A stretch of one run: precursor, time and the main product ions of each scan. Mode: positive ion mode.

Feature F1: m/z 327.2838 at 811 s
113.083 7
115.983 9
116.983 8
117.979 5
134.005 5
142.917 6
163.140 6
179.966 6
185.911 6
189.161 6
192.905 12
202.898 8
210.917 8
212.912 6
215.922 15
217.918 15
220.900 8
228.929 9
230.899 7
232.900 8
232.925 6
233.939 8
234.940 8
238.915 9
242.967 6
243.924 15
245.923 9
251.954 9
257.194 10
258.927 8
261.937 12
263.087 6
263.930 9
267.253 6
325.270 14
327.284 100

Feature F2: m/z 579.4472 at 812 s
107.988 9
158.990 13
166.137 9
167.030 9
177.158 10
190.934 8
197.034 9
231.177 7
246.119 8
250.099 9
266.088 8
284.853 7
296.176 8
306.219 8
321.204 8
345.308 9
350.015 10
368.881 9
372.229 8
374.892 11
402.200 7
411.334 9
423.432 10
443.233 8
445.185 9
445.475 9
453.296 7
473.243 8
520.031 11
534.400 11
555.543 11
576.509 7
576.563 8
577.387 7
577.439 8
579.448 100

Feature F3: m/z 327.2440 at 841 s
98.961 8
108.058 9
108.863 7
115.969 8
116.977 14
119.967 7
128.966 11
135.975 12
158.974 20
165.137 6
176.863 6
186.230 8
202.876 12
204.873 9
210.895 21
215.900 24
216.901 9
218.894 12
220.883 11
222.879 7
230.880 9
232.873 12
233.914 9
235.904 9
236.904 8
240.888 7
243.936 9
251.889 6
256.899 10
261.902 7
263.899 11
269.079 7
284.255 7
325.230 21
325.281 7
327.244 100

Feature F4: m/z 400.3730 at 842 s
100.079 9
100.978 13
105.090 13
108.051 13
128.064 13
135.110 12
147.127 12
149.110 12
159.987 12
162.953 11
172.138 20
172.989 10
191.062 10
211.069 12
216.033 9
216.990 9
217.095 10
228.206 12
233.085 17
236.080 10
238.892 10
242.203 9
265.158 12
268.988 10
273.227 10
309.194 10
313.157 11
355.193 10
356.203 10
357.223 11
358.198 9
364.174 10
397.406 10
398.248 12
398.294 12
400.373 100

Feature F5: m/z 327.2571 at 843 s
100.962 6
115.973 17
118.979 9
120.889 6
143.012 7
158.978 15
168.118 7
185.912 7
186.239 14
187.128 6
192.888 9
202.069 6
202.876 8
203.906 8
204.146 8
204.870 7
210.900 10
212.893 9
215.907 21
216.907 10
220.887 10
224.879 6
228.914 14
230.890 11
233.919 10
241.172 8
242.891 7
243.905 10
245.899 7
252.126 6
256.291 6
256.912 11
261.919 10
294.089 7
325.246 14
327.258 100

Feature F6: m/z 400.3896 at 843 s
133.009 8
134.979 7
143.029 7
147.051 8
151.089 7
157.028 7
163.000 8
165.136 7
172.145 30
176.079 8
179.030 7
184.907 7
191.122 8
193.007 8
195.128 7
198.094 8
214.054 9
218.133 7
233.090 10
235.104 9
242.922 8
245.130 8
269.159 7
284.281 12
309.221 8
310.169 7
320.225 7
329.211 9
343.243 10
346.259 8
355.220 7
357.231 11
384.361 10
385.369 10
398.402 12
400.390 100

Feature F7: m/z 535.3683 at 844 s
105.001 13
159.017 14
219.180 13
226.952 14
229.824 12
235.189 13
262.872 14
269.025 12
274.827 14
298.843 12
318.818 53
332.831 14
334.838 13
336.828 31
338.838 13
355.857 13
360.356 13
361.818 18
363.820 30
369.199 14
371.206 12
381.829 31
392.377 13
408.827 35
408.905 21
410.241 18
426.836 24
453.818 20
465.200 13
471.843 18
471.880 13
489.868 12
489.942 14
532.430 15
533.217 18
535.373 100

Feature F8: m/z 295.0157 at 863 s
94.965 8
98.990 8
115.994 100
116.997 13
117.990 43
118.995 13
119.989 21
120.986 8
123.110 10
125.992 10
127.001 10
127.984 10
134.009 9
136.039 10
150.157 8
153.109 14
162.162 9
169.926 8
177.032 11
186.010 7
192.177 9
202.238 9
212.001 11
223.178 9
230.019 49
232.010 9
232.052 10
234.168 9
237.180 7
240.021 8
248.028 8
255.144 8
266.058 10
268.128 10
278.268 9
293.218 9

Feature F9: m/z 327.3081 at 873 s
115.992 15
116.998 12
117.984 8
127.003 8
159.003 31
191.081 7
192.918 19
193.915 7
194.914 7
197.987 7
202.912 11
203.924 8
207.172 7
210.934 11
212.930 18
215.944 21
217.937 12
220.919 13
222.919 7
224.902 7
230.919 9
232.911 15
233.957 24
234.956 7
235.952 11
238.937 12
240.934 11
243.945 13
251.973 11
253.214 7
258.950 7
261.953 16
269.295 7
325.216 7
325.291 17
327.306 100

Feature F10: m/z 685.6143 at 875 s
133.119 6
146.948 6
172.159 6
176.104 7
184.932 6
190.950 7
205.100 6
224.927 8
233.183 11
264.907 6
265.228 6
282.228 5
296.241 7
298.095 8
300.131 7
301.206 7
343.314 6
345.330 8
347.008 5
347.393 5
349.081 5
353.878 6
377.205 8
383.276 9
404.842 6
419.036 7
453.778 8
490.362 6
543.978 7
552.524 7
553.459 6
565.819 5
609.582 5
622.575 8
683.608 9
685.611 100

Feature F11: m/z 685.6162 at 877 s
189.007 9
190.947 5
214.022 9
245.093 8
284.987 7
287.160 6
308.252 6
314.172 10
315.265 7
337.246 8
344.340 6
345.326 5
348.255 6
349.331 5
398.313 7
411.313 7
438.125 6
439.308 6
451.260 6
496.453 4
497.335 5
497.406 6
517.143 7
561.469 7
617.587 5
619.580 6
625.741 6
682.658 7
683.616 14
683.685 7
685.615 100

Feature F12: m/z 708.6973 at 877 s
182.008 8
210.065 11
233.190 11
320.038 11
327.159 9
337.107 8
363.262 9
373.334 11
379.244 9
383.245 8
401.239 17
427.259 9
439.316 21
440.328 9
456.826 8
479.419 10
495.161 12
495.395 81
496.399 44
526.982 12
528.247 9
535.468 9
540.535 9
548.282 11
550.006 9
551.473 100
552.480 39
607.551 78
607.633 14
608.550 43
609.556 12
663.627 83
663.810 10
664.633 39
665.642 11
693.657 8

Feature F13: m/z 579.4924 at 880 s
107.990 9
155.145 12
159.000 12
183.144 12
184.932 19
203.231 14
247.297 8
262.296 9
305.072 12
305.120 17
315.271 13
327.314 9
343.301 24
349.269 11
353.346 10
355.303 11
367.224 8
368.147 10
374.337 9
385.095 9
391.193 10
399.220 21
413.405 10
440.847 9
445.271 14
446.186 10
453.312 10
455.323 16
475.289 10
477.233 8
498.520 10
576.549 16
577.408 8
577.461 11
577.685 16
579.494 100

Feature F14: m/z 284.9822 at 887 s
113.991 14
115.993 100
117.991 49
126.996 30
134.010 20
192.922 87
194.918 38
195.916 19
199.947 13
202.916 35
202.945 13
203.951 16
204.915 27
210.935 88
211.163 18
212.933 38
215.942 72
216.945 15
217.940 30
220.929 40
221.920 15
222.920 31
227.209 19
228.948 48
230.927 55
231.946 14
232.917 15
233.960 49
235.953 17
238.944 17
243.944 20
246.967 20
251.970 18
259.952 20
261.964 22
283.273 17

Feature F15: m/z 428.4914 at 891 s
149.145 8
157.033 8
159.005 9
171.029 7
171.081 8
175.035 8
177.038 10
179.021 8
185.034 7
191.051 7
192.946 6
195.112 7
199.075 7
209.174 7
213.062 6
217.098 6
236.971 6
237.142 8
243.128 6
255.114 7
267.102 6
303.151 6
315.263 8
317.215 6
332.018 7
336.011 8
339.269 8
343.283 6
345.043 6
345.900 7
381.235 6
383.243 6
383.274 8
384.306 6
426.478 6
428.492 100

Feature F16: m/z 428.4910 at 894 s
139.042 7
150.163 9
155.026 6
159.001 9
171.033 6
175.052 6
181.125 6
182.073 8
188.124 6
189.051 6
191.042 5
192.021 5
192.989 7
196.034 7
203.066 6
204.971 9
214.081 6
215.033 9
219.043 6
225.137 6
235.155 6
235.186 7
237.108 5
247.195 6
259.136 6
280.162 6
287.868 7
293.290 5
303.215 6
337.965 6
341.266 5
424.085 6
425.962 7
426.250 5
426.480 11
428.488 100

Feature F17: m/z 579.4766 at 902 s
140.100 10
158.998 7
162.942 6
175.075 12
184.122 9
190.947 9
201.173 9
205.063 6
228.945 10
328.025 6
328.302 9
329.315 7
341.232 8
352.977 12
355.098 8
358.285 8
362.172 9
365.163 10
371.255 8
373.307 10
374.299 7
387.275 9
399.200 9
409.248 11
417.290 12
419.087 9
443.238 9
445.245 7
487.505 8
516.983 10
523.344 9
532.158 7
534.569 7
577.472 8
577.533 9
579.475 100

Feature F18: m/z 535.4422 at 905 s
104.015 13
138.045 15
181.127 14
185.022 16
186.127 13
192.947 12
199.095 11
227.172 13
234.849 16
251.041 12
255.120 14
273.862 14
278.950 12
282.344 13
286.165 11
299.169 16
305.099 12
307.008 13
318.864 24
325.891 12
336.880 12
351.300 15
355.347 12
363.097 12
379.879 11
397.179 13
403.352 11
418.239 12
426.886 22
437.034 12
450.316 13
463.344 13
489.424 15
533.460 22
533.494 23
535.440 100

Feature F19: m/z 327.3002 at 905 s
79.103 6
98.982 7
115.989 8
117.956 8
117.983 6
128.870 7
151.143 6
158.996 7
173.045 6
192.912 8
192.949 7
195.909 6
210.928 9
212.927 12
215.932 23
216.936 7
217.934 12
220.921 12
221.921 9
224.932 6
229.068 6
230.917 8
232.918 8
233.951 18
235.949 8
238.931 21
240.932 6
243.940 10
245.935 17
251.966 7
258.941 7
261.951 11
263.943 7
288.191 6
325.285 17
327.299 100

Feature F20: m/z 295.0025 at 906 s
75.937 9
106.957 8
115.989 55
116.998 8
117.984 100
118.008 10
118.984 10
119.980 17
122.988 9
124.046 11
126.995 10
134.001 16
135.006 9
135.945 10
136.001 16
138.002 8
146.131 8
149.163 8
158.996 9
179.181 10
185.018 10
186.006 11
211.991 12
213.990 9
220.131 8
226.001 8
230.008 12
231.996 17
235.217 9
239.194 10
248.028 11
250.016 12
250.246 9
253.025 8
265.145 8
265.184 11

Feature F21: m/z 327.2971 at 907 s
109.125 10
115.983 22
117.980 15
136.136 10
158.954 10
158.996 31
171.066 10
189.916 11
191.068 13
192.912 25
194.910 17
201.927 9
202.909 14
203.932 24
210.929 11
214.927 10
215.933 27
216.931 12
216.960 9
220.915 14
222.913 16
230.912 21
231.935 9
232.916 10
233.948 32
234.951 11
235.947 26
238.934 11
240.922 13
243.934 16
243.969 9
256.943 11
263.947 16
312.789 10
325.278 30
327.297 100

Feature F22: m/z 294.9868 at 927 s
86.994 5
99.964 5
100.090 10
100.976 10
115.983 64
116.993 8
117.980 100
119.972 18
120.137 6
120.973 8
121.965 5
125.981 8
126.989 5
133.121 8
133.992 15
135.103 9
140.016 6
147.113 7
156.066 9
158.991 8
161.118 8
184.143 8
185.998 7
195.908 6
211.981 33
212.017 11
213.162 5
213.979 11
221.168 7
223.924 12
226.208 5
229.996 15
247.240 7
248.013 6
255.218 7

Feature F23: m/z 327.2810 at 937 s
115.982 11
117.980 10
120.832 11
125.986 8
126.988 9
147.141 11
176.021 10
184.230 10
192.903 44
195.153 9
202.903 10
203.897 9
204.896 9
210.915 25
215.922 30
219.938 10
220.901 19
228.930 15
229.928 15
230.906 14
232.899 13
233.937 28
233.982 9
234.936 20
235.937 15
238.919 12
243.924 24
251.950 17
253.942 12
261.933 18
263.932 9
278.186 9
279.949 9
281.952 10
325.264 23
327.280 100

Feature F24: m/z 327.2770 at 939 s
98.973 10
115.978 11
116.988 10
117.991 8
157.908 8
158.986 10
169.158 7
173.048 7
191.178 7
192.901 16
195.906 7
202.899 7
204.880 8
207.038 7
210.913 15
212.152 7
212.912 10
215.922 24
217.918 11
218.915 10
220.902 21
222.898 9
225.170 8
228.926 16
230.893 27
230.924 9
233.934 23
235.932 15
240.914 7
243.921 12
251.946 9
253.942 9
256.927 7
261.937 12
325.259 22
327.278 100

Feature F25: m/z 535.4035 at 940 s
158.989 10
159.107 13
160.930 11
170.082 10
227.962 13
255.096 10
272.188 12
280.898 11
301.257 22
303.239 10
318.842 18
320.830 11
325.878 12
336.853 12
339.141 10
363.846 17
365.852 10
367.253 13
377.843 10
381.852 15
383.860 23
398.303 10
408.846 27
415.857 10
426.856 10
426.900 11
444.862 12
449.283 10
450.274 11
453.846 10
465.837 10
489.882 14
489.915 12
533.236 10
533.558 12
535.403 100

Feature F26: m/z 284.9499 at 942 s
98.972 27
115.979 38
117.976 15
118.980 24
133.993 19
185.900 21
192.901 70
193.899 15
194.897 28
202.896 65
203.898 17
204.897 32
208.918 20
210.912 100
212.910 37
215.919 75
216.920 20
217.915 27
220.900 35
222.897 14
226.926 17
228.926 36
229.930 14
230.905 37
233.932 28
234.933 15
235.931 34
238.912 40
240.906 17
243.916 24
244.220 16
244.925 19
251.945 17
256.921 14
261.925 20
283.242 17

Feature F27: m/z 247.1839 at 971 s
107.067 10
124.095 100
125.098 8
148.098 33
149.099 4
165.125 15
189.126 6

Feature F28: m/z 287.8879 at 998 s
111.890 13
113.963 24
118.939 19
128.870 15
128.892 12
144.866 16
145.869 16
150.066 12
154.892 12
155.896 13
156.867 27
156.889 35
157.895 27
162.880 31
165.916 12
170.868 21
172.861 100
174.897 40
179.881 19
180.886 24
180.913 14
190.871 63
191.871 22
198.896 23
200.868 26
202.870 18
204.871 13
207.886 13
208.883 74
217.918 12
218.868 24
226.892 61
230.875 12
236.882 30
237.912 17
238.918 13

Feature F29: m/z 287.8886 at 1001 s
111.890 18
113.962 22
114.963 13
127.887 17
128.870 18
128.895 14
129.902 21
143.858 15
155.895 15
156.864 15
156.888 44
157.895 24
162.876 19
166.106 16
172.862 51
174.900 42
176.856 16
180.887 21
189.875 15
190.871 100
192.871 13
192.907 22
197.890 15
200.868 48
201.862 27
201.886 14
201.914 13
202.874 18
204.896 14
208.883 70
209.880 17
219.896 20
226.892 85
230.887 30
231.864 15
281.824 13

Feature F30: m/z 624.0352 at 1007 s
477.990 6
540.005 13
558.015 5
622.029 100

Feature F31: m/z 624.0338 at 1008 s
393.970 5
475.992 4
477.986 5
540.005 17
558.014 5
622.029 100

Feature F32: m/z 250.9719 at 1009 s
97.990 17
99.985 8
100.005 11
102.967 8
110.064 10
114.964 8
115.959 100
116.000 9
117.957 12
117.995 13
133.969 56
134.967 15
137.967 8
145.019 8
145.876 8
146.905 10
147.929 9
148.907 8
152.946 10
153.998 9
154.974 9
160.876 8
161.030 9
162.902 9
174.897 13
176.980 10
177.915 8
186.935 8
188.911 9
195.937 11
197.870 9
209.929 9
214.053 8
216.910 10
229.958 11
237.861 10

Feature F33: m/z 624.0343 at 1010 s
393.968 5
477.990 6
540.007 13
558.016 4
622.029 100

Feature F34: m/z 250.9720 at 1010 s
95.118 7
99.985 7
100.987 16
107.082 7
107.927 8
112.965 8
113.962 16
115.959 100
116.961 7
117.961 10
119.875 7
119.958 7
127.012 7
128.894 8
131.090 8
133.968 61
134.965 7
136.935 7
139.025 9
149.908 7
150.937 7
150.986 8
156.887 7
157.900 7
163.026 8
164.988 14
166.976 7
170.958 8
174.893 9
185.966 7
193.983 9
197.937 10
216.914 9
217.883 9
219.829 8
247.861 7

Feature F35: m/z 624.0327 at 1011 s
475.993 5
477.988 6
540.006 17
558.017 6
622.030 100

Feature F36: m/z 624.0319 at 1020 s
477.987 6
540.005 14
558.017 6
622.029 100

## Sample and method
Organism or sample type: Homo sapiens
Mass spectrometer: maXis
Preparation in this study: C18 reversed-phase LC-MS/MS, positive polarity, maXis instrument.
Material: stool
Clinical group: inflammatory bowel disease
Method: C18 LC-MS/MS, positive mode, maXis
Data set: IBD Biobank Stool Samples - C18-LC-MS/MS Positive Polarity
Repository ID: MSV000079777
